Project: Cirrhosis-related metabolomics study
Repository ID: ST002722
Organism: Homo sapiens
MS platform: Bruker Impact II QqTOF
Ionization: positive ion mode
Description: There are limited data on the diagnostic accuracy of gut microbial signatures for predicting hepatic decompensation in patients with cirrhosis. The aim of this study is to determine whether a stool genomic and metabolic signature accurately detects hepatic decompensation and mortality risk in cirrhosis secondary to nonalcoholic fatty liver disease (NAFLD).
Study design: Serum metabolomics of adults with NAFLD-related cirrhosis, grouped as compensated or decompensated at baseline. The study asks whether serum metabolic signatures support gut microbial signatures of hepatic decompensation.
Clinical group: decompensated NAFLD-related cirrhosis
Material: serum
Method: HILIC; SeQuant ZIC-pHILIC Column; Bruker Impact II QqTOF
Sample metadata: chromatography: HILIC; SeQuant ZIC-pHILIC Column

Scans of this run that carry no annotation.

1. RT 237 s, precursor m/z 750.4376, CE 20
strong (>30%): 301.124
medium (5-30%): 87.083 89.063 101.062 103.079 133.090 147.106 177.118 191.132 299.144 302.127 750.444
weak (<5%): 101.100 115.116 129.094 145.126 159.141 748.533

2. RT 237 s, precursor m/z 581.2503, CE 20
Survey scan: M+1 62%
strong (>30%): 295.113 299.144 581.248
medium (5-30%): 253.102 283.114 284.117 286.136 296.118 297.128 300.147 522.234 537.258
weak (<5%): 287.140 367.346 368.346 538.266 579.230

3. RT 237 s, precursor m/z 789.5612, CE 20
strong (>30%): 89.063 103.079 133.090 147.105 177.116 191.132
medium (5-30%): 205.147

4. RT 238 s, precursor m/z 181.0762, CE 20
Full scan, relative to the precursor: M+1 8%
strong (>30%): 181.077
medium (5-30%): 67.032 69.047 110.075 124.054 138.070
weak (<5%): 83.064 96.059 108.060 113.039 122.063 135.070 137.086 139.073 142.066 163.066

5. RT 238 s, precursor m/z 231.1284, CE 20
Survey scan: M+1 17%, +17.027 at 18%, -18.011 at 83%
strong (>30%): 196.138 214.148
medium (5-30%): 67.057 69.073 83.088 85.032 93.072 97.105 107.089 117.073 124.116 125.099 135.084 163.079 177.095 181.090 199.101 215.152

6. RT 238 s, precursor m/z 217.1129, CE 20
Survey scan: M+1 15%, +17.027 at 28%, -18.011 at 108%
strong (>30%): 93.073

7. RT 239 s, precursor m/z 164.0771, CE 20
strong (>30%): 100.079

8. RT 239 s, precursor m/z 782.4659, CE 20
strong (>30%): 333.150
medium (5-30%): 89.063 101.099 103.080 133.089 145.127 147.106 191.130 301.125 334.153
weak (<5%): 73.031 115.115 177.116 782.473

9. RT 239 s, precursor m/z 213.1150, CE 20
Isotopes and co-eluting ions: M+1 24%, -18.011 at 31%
strong (>30%): 89.063 170.084 177.097 185.109

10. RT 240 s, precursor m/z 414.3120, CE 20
strong (>30%): 76.042 119.089 181.076

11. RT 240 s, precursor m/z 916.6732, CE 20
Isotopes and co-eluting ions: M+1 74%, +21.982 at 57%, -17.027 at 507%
strong (>30%): 432.319 450.327 451.331 467.354 899.647
medium (5-30%): 414.304 415.313 433.319 468.357 471.180 900.652 901.651 914.639 916.669

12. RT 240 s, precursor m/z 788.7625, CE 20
strong (>30%): 89.062 103.078 133.090 147.106 177.116
medium (5-30%): 87.047 115.116 145.126 191.132 205.148

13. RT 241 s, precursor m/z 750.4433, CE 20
strong (>30%): 301.123
medium (5-30%): 89.063 103.079 133.089 147.106 159.142 299.144 302.126 750.442
weak (<5%): 101.101 129.094 177.116 191.133 255.117

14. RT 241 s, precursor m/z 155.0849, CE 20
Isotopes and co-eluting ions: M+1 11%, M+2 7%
strong (>30%): 100.079 109.080 128.074
medium (5-30%): 67.032 70.067 82.068

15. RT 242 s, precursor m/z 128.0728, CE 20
strong (>30%): 70.068 100.078

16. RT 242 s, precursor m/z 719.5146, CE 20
strong (>30%): 89.062 103.079 133.089 147.106 191.133 271.169
medium (5-30%): 87.084 101.099 159.141 177.116 205.149 431.185

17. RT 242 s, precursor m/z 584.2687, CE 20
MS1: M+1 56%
strong (>30%): 299.144 582.253 584.269
medium (5-30%): 283.112 286.135 295.113 296.117 297.130 300.147 581.243
weak (<5%): 253.103 284.116 287.141 301.154 538.261

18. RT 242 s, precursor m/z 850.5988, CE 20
strong (>30%): 87.083 89.063 103.079 133.091 147.106 191.132

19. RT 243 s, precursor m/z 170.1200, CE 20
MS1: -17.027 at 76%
strong (>30%): 123.096

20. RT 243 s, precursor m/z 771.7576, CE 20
strong (>30%): 87.047 89.063 101.063 103.079 133.090 147.105 191.133 321.113
medium (5-30%): 73.030 87.083 101.100 131.111 159.143 177.116 181.076 313.157

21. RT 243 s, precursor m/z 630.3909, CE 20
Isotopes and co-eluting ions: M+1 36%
strong (>30%): 181.077 299.147 414.307 427.157 432.318 450.331
medium (5-30%): 301.125 345.150 415.313 433.320

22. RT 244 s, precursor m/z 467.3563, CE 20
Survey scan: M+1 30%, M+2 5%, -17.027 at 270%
strong (>30%): 414.307 432.317
medium (5-30%): 76.042 339.274 415.309 433.319 450.328 451.329
weak (<5%): 158.085 201.168 416.314

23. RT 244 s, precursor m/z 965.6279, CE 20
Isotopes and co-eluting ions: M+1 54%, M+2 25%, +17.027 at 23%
strong (>30%): 480.284 498.294 516.303 517.309 965.621
medium (5-30%): 414.310 432.315 433.321 450.327 451.331 462.275 463.279 481.286 499.302 500.296 518.309

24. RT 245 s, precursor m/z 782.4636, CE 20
strong (>30%): 333.151
medium (5-30%): 87.047 87.083 89.062 101.100 103.078 133.089 147.105 177.116 191.134 334.155
weak (<5%): 101.064 117.093 129.095

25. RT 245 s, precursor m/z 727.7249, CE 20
strong (>30%): 89.063 103.079 133.090 147.106 301.123
medium (5-30%): 87.047 87.084 101.099 115.116 145.126 159.143 177.116 191.132

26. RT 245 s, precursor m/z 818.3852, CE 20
strong (>30%): 89.062 103.079 133.090 145.127 147.106 191.134 301.123
medium (5-30%): 73.067 205.149

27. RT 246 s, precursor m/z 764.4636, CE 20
strong (>30%): 315.139
medium (5-30%): 87.083 89.063 101.063 103.079 115.116 117.094 133.089 147.105 191.132 313.162 316.143 764.458

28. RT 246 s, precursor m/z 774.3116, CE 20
strong (>30%): 89.063 103.079 133.090 147.106 313.159 774.314
medium (5-30%): 87.047 101.099 115.114 117.094 145.127 772.298

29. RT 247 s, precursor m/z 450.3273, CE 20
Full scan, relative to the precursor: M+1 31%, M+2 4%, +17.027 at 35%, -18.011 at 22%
strong (>30%): 414.307 432.317
medium (5-30%): 76.042 158.085 201.169 339.275 415.311 433.321 450.328
weak (<5%): 175.153 181.077 215.185 321.263 340.278 416.313

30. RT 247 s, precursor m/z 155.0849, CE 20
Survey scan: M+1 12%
strong (>30%): 82.068 100.079 109.080 128.075
medium (5-30%): 67.032 70.067 110.083

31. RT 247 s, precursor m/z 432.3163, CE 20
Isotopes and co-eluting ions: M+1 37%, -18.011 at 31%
strong (>30%): 414.307 415.311
medium (5-30%): 76.042 119.090 181.077 201.170 321.263 339.273 415.220 432.315

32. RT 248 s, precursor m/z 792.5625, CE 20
strong (>30%): 89.063 101.064 101.101 103.079 115.116 133.090 147.106 191.130 205.146

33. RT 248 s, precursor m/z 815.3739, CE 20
strong (>30%): 87.084 89.063 103.078 133.090 147.104 191.132 301.123

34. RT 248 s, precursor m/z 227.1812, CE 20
strong (>30%): 100.115 227.181

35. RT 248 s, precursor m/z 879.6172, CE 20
strong (>30%): 89.063 103.079 133.091 191.134 414.306 428.285 432.319 450.326 603.545

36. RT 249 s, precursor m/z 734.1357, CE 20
strong (>30%): 89.063 103.079 133.090 147.106
medium (5-30%): 87.047 87.084 101.100 117.096 129.095 145.126 161.120 177.117 191.133 205.148 284.121 285.129

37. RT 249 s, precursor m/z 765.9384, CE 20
strong (>30%): 89.063 315.139
medium (5-30%): 87.084 101.064 103.079 133.090 147.105 177.117 191.133 205.148 301.124 316.143 319.135

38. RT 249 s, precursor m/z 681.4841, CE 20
strong (>30%): 232.159
medium (5-30%): 73.067 89.063 103.078 133.090 147.105 177.116 191.132 214.148 233.162 432.317 450.327 663.459
weak (<5%): 414.308

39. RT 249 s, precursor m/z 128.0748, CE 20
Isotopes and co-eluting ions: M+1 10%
strong (>30%): 70.068 100.079

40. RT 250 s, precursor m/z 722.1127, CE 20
strong (>30%): 89.063 103.079 133.090 147.106 271.172
medium (5-30%): 87.046 87.083 117.095 177.116 191.132

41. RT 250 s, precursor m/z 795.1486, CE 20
strong (>30%): 87.083 89.063 103.079 133.090 191.134
medium (5-30%): 87.047 101.061 101.100 115.116 145.127 147.107

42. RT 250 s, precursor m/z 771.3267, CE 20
strong (>30%): 89.063 103.079 133.090 147.106 191.132
medium (5-30%): 87.047 101.062 101.099 145.127 159.142 161.120 177.117 205.149 313.160

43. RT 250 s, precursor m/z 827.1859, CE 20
strong (>30%): 87.083 89.063 103.079 133.089 147.106

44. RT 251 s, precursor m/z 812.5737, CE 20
strong (>30%): 89.063 103.079 133.090 145.126 147.105 301.126 362.205
medium (5-30%): 177.116 191.134 583.269

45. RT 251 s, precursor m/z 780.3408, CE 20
strong (>30%): 333.150
medium (5-30%): 87.084 89.063 103.079 133.090 147.106 159.141 177.116 191.133 334.153
weak (<5%): 73.031 87.047

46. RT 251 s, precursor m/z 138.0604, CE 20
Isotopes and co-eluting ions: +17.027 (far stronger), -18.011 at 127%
strong (>30%): 120.048

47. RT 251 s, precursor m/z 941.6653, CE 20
strong (>30%): 491.172 492.178
medium (5-30%): 89.063 432.319 450.326

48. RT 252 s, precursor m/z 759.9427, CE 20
strong (>30%): 89.063 103.078 133.090 147.107 313.162 315.139
medium (5-30%): 87.083 101.063 129.095 159.142 177.116 191.131

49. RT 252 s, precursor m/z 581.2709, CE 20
strong (>30%): 286.136 295.114 299.145
medium (5-30%): 253.102 283.113 284.119 296.118 297.128 300.147 522.236 537.256 579.235

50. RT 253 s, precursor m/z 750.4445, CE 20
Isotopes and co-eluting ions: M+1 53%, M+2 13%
strong (>30%): 301.124
medium (5-30%): 89.062 133.090 299.144 302.127 750.439
weak (<5%): 103.078 147.106 300.146

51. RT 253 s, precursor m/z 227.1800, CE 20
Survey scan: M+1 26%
strong (>30%): 100.116 227.181
medium (5-30%): 83.088

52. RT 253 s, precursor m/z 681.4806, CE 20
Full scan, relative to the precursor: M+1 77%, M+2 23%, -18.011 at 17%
strong (>30%): 232.160
medium (5-30%): 89.062 103.080 133.090 147.107 214.148 233.163 681.477
weak (<5%): 191.132 414.307 432.321 450.329 663.458 664.459

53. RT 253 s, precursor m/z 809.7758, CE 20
strong (>30%): 89.063 103.079 133.090 147.106 362.205
medium (5-30%): 115.115 117.095 177.117 191.134

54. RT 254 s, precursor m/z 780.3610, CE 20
strong (>30%): 333.151
medium (5-30%): 89.063 101.099 103.078 133.090 145.126 147.106 191.133 334.153
weak (<5%): 87.083 101.063 177.115

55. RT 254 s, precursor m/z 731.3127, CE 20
strong (>30%): 89.063 103.079 133.090 147.106 191.133
medium (5-30%): 101.063 177.116 284.123 285.130 301.121

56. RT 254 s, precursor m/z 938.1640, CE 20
strong (>30%): 89.062 491.172 492.179
medium (5-30%): 450.326

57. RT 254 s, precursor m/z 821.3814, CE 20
strong (>30%): 89.062 103.079 133.089 147.106
medium (5-30%): 191.133

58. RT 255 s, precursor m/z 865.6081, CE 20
strong (>30%): 87.083 89.063 103.078 133.090 147.107

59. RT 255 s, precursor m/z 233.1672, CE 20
strong (>30%): 196.138 214.149
medium (5-30%): 79.057 81.073 83.088 91.057 93.073 97.104 107.088 124.116 125.100 135.084 153.096 163.080 181.091 199.102 215.151

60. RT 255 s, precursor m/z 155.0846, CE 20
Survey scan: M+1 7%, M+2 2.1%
strong (>30%): 109.079 128.074
medium (5-30%): 67.032 70.068 82.068 100.079 110.083 129.078
weak (<5%): 155.087

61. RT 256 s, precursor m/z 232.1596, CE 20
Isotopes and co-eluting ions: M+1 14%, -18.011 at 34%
strong (>30%): 214.148
medium (5-30%): 67.056 79.057 81.072 83.089 91.057 93.074 97.104 107.089 124.115 125.099 135.084 153.094 181.091 196.138 199.101 215.152

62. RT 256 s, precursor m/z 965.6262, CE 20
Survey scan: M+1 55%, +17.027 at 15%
strong (>30%): 498.294 516.305 965.623
medium (5-30%): 432.316 450.331 462.273 463.279 480.284 481.289 499.297 500.297 517.310 518.311
weak (<5%): 451.333 482.285

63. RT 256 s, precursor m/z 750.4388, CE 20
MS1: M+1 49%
strong (>30%): 301.123
medium (5-30%): 89.063 133.090 299.144 302.126 750.439
weak (<5%): 103.078 147.106 300.148

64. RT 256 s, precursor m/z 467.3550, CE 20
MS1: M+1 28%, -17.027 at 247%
strong (>30%): 414.307 432.317
medium (5-30%): 158.086 339.275 415.310 433.322 450.328 451.332
weak (<5%): 76.042 201.168 321.264 340.278 416.314

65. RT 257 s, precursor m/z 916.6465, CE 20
strong (>30%): 432.318 450.329 467.356 899.643
medium (5-30%): 414.308 433.321 451.331 452.335 468.359 471.183 900.652 901.649
weak (<5%): 415.313 465.336 902.657

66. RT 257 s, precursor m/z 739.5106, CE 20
strong (>30%): 89.063 103.079 133.090 147.106 177.117
medium (5-30%): 87.084 101.099 115.115 159.143 191.133 450.328 467.354

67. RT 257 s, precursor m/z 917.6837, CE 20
strong (>30%): 432.318 450.328 451.331 467.356 899.644
medium (5-30%): 89.062 414.304 433.319 452.335 468.360 471.182 900.646 901.650 917.676
weak (<5%): 147.107 469.357

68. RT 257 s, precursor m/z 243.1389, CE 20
strong (>30%): 84.047 130.053 138.095
medium (5-30%): 69.072

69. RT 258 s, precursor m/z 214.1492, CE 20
strong (>30%): 170.082 214.149

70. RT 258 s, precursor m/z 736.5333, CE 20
strong (>30%): 89.063 103.078 133.090 147.106
medium (5-30%): 87.047 101.063 161.121 177.118 191.132 249.172

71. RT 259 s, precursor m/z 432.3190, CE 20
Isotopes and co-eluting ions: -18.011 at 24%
strong (>30%): 414.305
medium (5-30%): 76.042 119.090 158.086 201.171 321.264 339.275 415.312 432.317

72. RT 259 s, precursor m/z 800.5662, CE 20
strong (>30%): 89.063 103.078 133.090 147.106 191.131
medium (5-30%): 101.063 117.095 177.116 351.159

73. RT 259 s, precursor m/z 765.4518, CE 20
strong (>30%): 315.140
medium (5-30%): 87.046 89.063 103.078 131.112 133.090 145.127 147.105 161.122 177.116 191.131 205.148 301.126 313.160 316.144 317.151 319.135 765.463

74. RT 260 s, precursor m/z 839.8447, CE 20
strong (>30%): 89.063 103.080 133.090 147.106
